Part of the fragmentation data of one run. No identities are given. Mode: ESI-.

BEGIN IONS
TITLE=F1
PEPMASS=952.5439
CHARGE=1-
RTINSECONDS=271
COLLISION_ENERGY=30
464.301 1
487.235 100
488.239 4
END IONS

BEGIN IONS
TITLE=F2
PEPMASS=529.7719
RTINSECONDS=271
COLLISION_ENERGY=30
58.922 4
96.960 5
296.703 3
297.118 100
END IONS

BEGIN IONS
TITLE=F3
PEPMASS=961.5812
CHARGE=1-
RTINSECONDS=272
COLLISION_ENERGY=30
496.272 100
497.276 6
END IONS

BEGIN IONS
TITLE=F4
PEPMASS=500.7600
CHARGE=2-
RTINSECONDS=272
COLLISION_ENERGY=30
295.610 1
296.111 1
296.616 100
297.118 23
297.616 2
464.301 6
465.305 2
END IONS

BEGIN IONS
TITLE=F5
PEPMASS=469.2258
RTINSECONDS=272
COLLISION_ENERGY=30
85.029 1
96.960 3
113.024 2
241.216 2
293.175 1
293.211 1
423.274 16
469.225 100
END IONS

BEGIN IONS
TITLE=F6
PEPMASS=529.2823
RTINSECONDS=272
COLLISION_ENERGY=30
96.960 1
296.110 1
297.118 12
529.284 100
END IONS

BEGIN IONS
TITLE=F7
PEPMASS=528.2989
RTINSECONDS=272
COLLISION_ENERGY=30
61.988 2
96.960 1
296.110 1
297.118 1
465.305 1
528.298 100
END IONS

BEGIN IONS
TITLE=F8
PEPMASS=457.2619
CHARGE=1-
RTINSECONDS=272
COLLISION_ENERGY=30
50.808 4
410.289 1
411.291 1
457.262 100
END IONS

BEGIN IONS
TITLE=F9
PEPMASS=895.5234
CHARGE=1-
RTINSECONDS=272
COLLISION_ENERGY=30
486.293 1
487.235 100
488.239 5
END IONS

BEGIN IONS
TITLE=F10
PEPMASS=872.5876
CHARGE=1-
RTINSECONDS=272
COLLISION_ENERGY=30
137.024 3
463.304 3
464.301 100
465.307 10
675.206 1
676.208 2
END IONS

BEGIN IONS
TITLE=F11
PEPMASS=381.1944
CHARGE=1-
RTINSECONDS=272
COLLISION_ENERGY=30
94.981 1
165.019 1
301.071 4
381.194 100
END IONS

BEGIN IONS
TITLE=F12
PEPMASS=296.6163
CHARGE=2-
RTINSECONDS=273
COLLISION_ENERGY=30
96.960 32
296.616 57
298.117 100
298.618 5
496.271 10
497.277 27
498.274 10
END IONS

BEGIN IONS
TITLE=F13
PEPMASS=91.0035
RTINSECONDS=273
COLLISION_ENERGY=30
44.998 100
END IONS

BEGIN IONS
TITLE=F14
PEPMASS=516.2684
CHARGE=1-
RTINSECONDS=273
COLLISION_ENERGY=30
407.279 48
408.283 100
END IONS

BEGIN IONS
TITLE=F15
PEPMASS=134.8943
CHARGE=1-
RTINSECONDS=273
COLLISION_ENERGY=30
134.866 4
134.894 100
134.921 1
END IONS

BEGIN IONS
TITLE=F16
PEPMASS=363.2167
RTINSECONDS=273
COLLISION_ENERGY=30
317.212 1
363.216 100
END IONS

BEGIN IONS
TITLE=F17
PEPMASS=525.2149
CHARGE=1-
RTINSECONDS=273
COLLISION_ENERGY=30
78.959 13
85.030 2
96.960 2
96.969 1
113.024 9
116.928 20
125.873 1
127.870 1
152.996 100
153.999 6
171.006 3
175.025 4
283.263 1
349.238 27
432.311 2
433.312 1
437.266 29
438.270 17
489.320 2
END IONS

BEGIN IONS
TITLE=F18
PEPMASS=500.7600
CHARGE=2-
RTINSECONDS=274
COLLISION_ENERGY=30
296.616 94
297.118 100
297.616 47
298.117 8
465.321 7
466.324 2
502.295 20
END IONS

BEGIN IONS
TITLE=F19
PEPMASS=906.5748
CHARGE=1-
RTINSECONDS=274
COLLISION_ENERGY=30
496.273 3
497.276 5
498.288 100
499.291 8
500.290 1
END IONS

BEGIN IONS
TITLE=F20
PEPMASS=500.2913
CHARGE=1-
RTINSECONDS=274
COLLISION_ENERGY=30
297.118 1
500.289 100
END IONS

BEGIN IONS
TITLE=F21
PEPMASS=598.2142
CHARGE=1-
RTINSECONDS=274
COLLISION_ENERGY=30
100.933 2
116.928 11
117.928 1
164.895 6
480.277 1
496.272 10
497.276 1
498.227 1
516.245 1
552.205 1
562.190 1
580.202 8
581.205 1
598.212 100
END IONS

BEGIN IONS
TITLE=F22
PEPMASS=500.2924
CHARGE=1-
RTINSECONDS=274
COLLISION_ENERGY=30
297.118 1
500.290 100
END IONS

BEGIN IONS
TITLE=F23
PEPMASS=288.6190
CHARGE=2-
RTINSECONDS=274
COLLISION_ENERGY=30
96.960 3
288.619 100
480.279 2
481.281 1
END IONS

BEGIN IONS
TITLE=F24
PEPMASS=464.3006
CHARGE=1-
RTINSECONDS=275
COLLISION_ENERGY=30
59.014 3
73.029 48
74.025 4
96.960 78
113.023 3
124.007 4
125.041 3
152.996 4
179.883 3
381.278 4
385.001 3
389.271 10
391.286 5
401.305 7
415.285 65
417.300 100
418.304 3
435.235 3
435.311 66
436.315 4
447.308 4
464.301 9
END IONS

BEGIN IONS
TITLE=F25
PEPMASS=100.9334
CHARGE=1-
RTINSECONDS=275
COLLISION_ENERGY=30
73.029 1
100.933 100
END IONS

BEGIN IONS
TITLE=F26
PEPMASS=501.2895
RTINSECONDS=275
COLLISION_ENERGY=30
297.118 12
465.321 1
501.291 100
END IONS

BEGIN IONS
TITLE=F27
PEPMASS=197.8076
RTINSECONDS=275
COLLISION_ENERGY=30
71.050 1
98.105 1
104.038 1
106.123 1
143.846 1
160.842 21
162.839 63
197.808 100
END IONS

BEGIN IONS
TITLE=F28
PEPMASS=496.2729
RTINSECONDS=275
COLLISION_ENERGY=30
496.081 1
496.120 1
496.272 100
496.463 1
END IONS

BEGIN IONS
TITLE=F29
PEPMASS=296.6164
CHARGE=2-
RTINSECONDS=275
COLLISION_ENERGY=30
96.960 33
98.956 4
296.617 50
298.117 100
298.616 7
496.271 9
497.275 26
498.275 8
END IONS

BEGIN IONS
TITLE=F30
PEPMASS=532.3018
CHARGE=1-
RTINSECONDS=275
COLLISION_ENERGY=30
59.034 1
96.960 1
532.302 100
END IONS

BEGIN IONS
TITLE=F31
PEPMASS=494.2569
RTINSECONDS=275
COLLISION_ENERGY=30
54.918 4
289.121 1
494.255 100
END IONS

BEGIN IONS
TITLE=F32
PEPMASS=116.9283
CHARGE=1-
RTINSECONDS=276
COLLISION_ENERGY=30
73.029 1
99.926 1
116.928 100
END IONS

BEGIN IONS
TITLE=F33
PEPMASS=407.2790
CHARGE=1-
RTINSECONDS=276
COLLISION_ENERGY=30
405.264 2
407.278 100
END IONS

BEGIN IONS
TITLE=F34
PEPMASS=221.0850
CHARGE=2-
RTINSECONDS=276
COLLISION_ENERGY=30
63.291 1
79.957 1
96.960 48
133.159 1
155.621 1
221.085 100
237.562 1
252.335 1
345.209 31
346.212 7
END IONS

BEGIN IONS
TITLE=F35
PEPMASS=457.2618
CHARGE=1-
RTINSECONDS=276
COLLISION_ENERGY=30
50.808 4
79.957 1
457.262 100
END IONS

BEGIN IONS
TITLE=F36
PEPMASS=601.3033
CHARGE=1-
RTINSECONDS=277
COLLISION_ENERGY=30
96.960 1
113.025 1
116.929 1
425.199 19
426.203 1
498.275 1
499.272 1
520.367 1
521.275 1
521.369 1
555.208 1
556.205 1
583.209 1
601.307 100
END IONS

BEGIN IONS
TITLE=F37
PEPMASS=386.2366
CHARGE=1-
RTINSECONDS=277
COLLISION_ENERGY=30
79.957 1
162.023 1
267.962 1
386.236 100
END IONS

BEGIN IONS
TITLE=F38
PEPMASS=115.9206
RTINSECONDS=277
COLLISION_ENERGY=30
73.029 1
74.025 1
99.926 6
115.921 100
END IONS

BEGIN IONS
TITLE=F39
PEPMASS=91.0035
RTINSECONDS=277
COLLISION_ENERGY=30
44.998 100
END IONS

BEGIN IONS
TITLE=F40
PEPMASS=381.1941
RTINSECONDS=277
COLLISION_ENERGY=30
79.957 1
91.071 1
94.981 1
112.004 1
135.045 1
165.020 2
179.837 1
182.126 1
301.071 18
302.073 1
335.781 1
354.399 1
381.194 100
END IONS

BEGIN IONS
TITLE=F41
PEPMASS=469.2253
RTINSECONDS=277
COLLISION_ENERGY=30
96.960 3
113.024 1
152.996 1
241.217 2
255.232 1
293.211 1
423.274 12
469.225 100
END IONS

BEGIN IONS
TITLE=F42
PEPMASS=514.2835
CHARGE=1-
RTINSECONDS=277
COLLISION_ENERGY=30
122.976 1
514.283 100
END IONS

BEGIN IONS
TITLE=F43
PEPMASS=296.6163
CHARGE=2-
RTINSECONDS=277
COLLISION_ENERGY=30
96.960 30
134.895 4
296.616 52
298.117 100
298.617 5
496.271 8
497.277 25
498.277 8
END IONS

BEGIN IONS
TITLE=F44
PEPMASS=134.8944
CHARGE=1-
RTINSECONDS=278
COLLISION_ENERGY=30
134.868 3
134.894 100
134.922 1
END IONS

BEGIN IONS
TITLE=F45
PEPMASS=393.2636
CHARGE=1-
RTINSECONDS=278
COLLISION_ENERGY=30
393.127 1
393.263 100
393.367 1
393.398 1
END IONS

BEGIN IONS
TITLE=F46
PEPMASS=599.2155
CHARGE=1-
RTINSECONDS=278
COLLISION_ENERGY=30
100.933 2
116.928 10
117.928 3
152.996 1
164.895 6
165.895 2
241.011 1
283.263 2
315.048 1
496.272 6
497.276 8
499.234 1
517.246 1
520.366 1
531.298 2
553.210 1
554.212 1
563.192 2
580.205 2
581.205 7
582.203 1
599.215 100
END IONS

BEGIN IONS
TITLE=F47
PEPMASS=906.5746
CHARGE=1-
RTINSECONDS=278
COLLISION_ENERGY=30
393.262 1
407.200 2
496.270 2
497.277 1
498.288 100
499.291 14
500.289 5
END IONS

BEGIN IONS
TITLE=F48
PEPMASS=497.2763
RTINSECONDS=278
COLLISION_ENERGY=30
113.024 1
497.276 100
END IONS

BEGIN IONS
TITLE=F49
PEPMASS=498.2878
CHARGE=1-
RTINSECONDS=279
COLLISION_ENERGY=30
498.096 1
498.288 100
498.441 1
498.480 1
END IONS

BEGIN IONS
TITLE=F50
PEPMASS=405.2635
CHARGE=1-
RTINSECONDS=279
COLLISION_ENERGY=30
361.274 1
405.262 100
END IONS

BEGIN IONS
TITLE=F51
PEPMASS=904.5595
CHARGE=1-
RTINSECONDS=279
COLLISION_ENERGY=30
498.287 100
499.291 7
END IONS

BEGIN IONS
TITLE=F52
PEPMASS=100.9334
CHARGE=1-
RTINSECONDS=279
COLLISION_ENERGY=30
73.029 1
100.933 100
END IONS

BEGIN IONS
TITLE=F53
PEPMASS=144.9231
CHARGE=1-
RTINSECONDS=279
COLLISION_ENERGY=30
100.933 100
101.934 2
115.920 1
116.928 1
144.923 2
END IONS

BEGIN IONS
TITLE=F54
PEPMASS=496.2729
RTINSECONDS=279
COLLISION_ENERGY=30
496.083 1
496.272 100
496.420 1
496.464 1
END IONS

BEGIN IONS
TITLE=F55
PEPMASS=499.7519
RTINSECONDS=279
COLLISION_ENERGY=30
297.118 100
END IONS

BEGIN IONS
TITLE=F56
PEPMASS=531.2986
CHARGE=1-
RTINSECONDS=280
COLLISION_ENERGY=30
59.030 1
59.034 4
531.297 100
END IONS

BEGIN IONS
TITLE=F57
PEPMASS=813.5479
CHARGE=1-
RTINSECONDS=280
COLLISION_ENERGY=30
405.263 100
406.266 49
407.274 9
408.279 2
END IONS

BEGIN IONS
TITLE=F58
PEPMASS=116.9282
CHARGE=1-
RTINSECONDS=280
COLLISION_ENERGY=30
73.029 1
99.926 2
116.928 100
END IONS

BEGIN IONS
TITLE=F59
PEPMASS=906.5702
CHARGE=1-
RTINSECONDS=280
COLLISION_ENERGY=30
297.119 2
498.288 100
499.291 38
500.290 24
860.450 1
END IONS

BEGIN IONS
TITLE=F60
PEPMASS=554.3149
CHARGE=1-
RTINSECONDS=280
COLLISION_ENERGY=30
61.592 4
554.313 100
END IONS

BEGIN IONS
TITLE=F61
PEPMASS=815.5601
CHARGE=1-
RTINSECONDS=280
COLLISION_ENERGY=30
405.264 55
406.267 63
407.276 100
408.281 5
END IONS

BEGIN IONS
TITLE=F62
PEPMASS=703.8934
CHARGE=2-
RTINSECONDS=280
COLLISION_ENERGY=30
295.608 5
296.110 2
296.616 100
297.118 25
297.616 5
527.265 1
END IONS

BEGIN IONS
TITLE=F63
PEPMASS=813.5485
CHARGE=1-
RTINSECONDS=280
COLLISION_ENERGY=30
405.263 100
406.267 10
407.276 6
END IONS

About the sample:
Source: Mus musculus
MS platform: Thermo Orbitrap Exploris 120
Time: 8 weeks
Dose: 0 mg/kg
Material: ileal contents
Strain: C57BL/6J
Extract: 80% methanol-water
Treatment: saline control (gavage)
Project: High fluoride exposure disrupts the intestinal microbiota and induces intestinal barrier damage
